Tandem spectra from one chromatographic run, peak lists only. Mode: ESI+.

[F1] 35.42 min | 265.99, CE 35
- 249.01 (100)

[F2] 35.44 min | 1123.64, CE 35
- 994.57 (8)
- 995.59 (5)
- 1037.63 (3)
- 1038.61 (4)
- 1065.66 (100)
- 1066.66 (57)
- 1067.67 (18)
- 1105.66 (26)
- 1106.71 (17)
- 1107.83 (4)

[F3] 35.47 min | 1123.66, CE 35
- 994.50 (7)
- 995.61 (4)
- 1037.60 (3)
- 1065.58 (100)
- 1066.60 (61)
- 1067.63 (19)
- 1095.66 (4)
- 1105.59 (23)
- 1106.65 (14)
- 1107.74 (4)

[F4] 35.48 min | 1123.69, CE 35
- 994.56 (7)
- 995.61 (3)
- 1037.69 (4)
- 1065.58 (100)
- 1066.60 (64)
- 1067.71 (22)
- 1095.63 (3)
- 1105.62 (24)
- 1106.66 (14)
- 1107.73 (6)

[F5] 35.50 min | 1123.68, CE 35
- 994.58 (6)
- 995.57 (3)
- 1037.64 (4)
- 1065.64 (100)
- 1066.64 (52)
- 1067.63 (18)
- 1095.72 (4)
- 1105.66 (22)
- 1106.66 (14)
- 1107.71 (6)

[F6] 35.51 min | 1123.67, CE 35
- 994.50 (8)
- 995.53 (5)
- 1037.64 (4)
- 1065.64 (100)
- 1066.66 (63)
- 1067.76 (19)
- 1095.67 (4)
- 1105.68 (24)
- 1106.66 (15)
- 1107.70 (7)

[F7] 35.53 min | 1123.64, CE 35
- 994.55 (7)
- 995.56 (3)
- 1037.56 (4)
- 1065.61 (100)
- 1066.64 (57)
- 1067.61 (19)
- 1095.65 (5)
- 1105.66 (23)
- 1106.64 (14)
- 1107.77 (5)

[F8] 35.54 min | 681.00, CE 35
- 287.07 (100)
- 288.09 (12)
- 433.03 (81)
- 434.10 (10)
- 517.04 (3)
- 535.02 (15)
- 536.04 (3)

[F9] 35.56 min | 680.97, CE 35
- 287.13 (100)
- 288.17 (11)
- 329.11 (2)
- 433.03 (79)
- 434.16 (11)
- 517.14 (4)
- 535.00 (17)
- 536.14 (3)

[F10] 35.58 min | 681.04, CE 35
- 287.13 (100)
- 288.19 (13)
- 432.96 (85)
- 434.06 (11)
- 517.14 (3)
- 534.91 (16)
- 536.01 (3)

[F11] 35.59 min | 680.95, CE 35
- 287.15 (100)
- 288.15 (10)
- 433.00 (85)
- 434.02 (10)
- 517.18 (4)
- 534.96 (15)
- 536.13 (3)

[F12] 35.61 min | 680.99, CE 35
- 287.15 (100)
- 288.13 (12)
- 329.13 (2)
- 433.01 (86)
- 434.14 (13)
- 517.18 (3)
- 535.01 (16)
- 536.07 (5)

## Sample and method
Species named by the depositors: Lotus japonicus
Acquired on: LTQ-FT (Thermo Fisher Scientific)
This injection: ecotype: MG-20; tissue: leaf; organism: Lotus japonicus
Data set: Metabolic profiling of flavonoids in Lotus japonicus
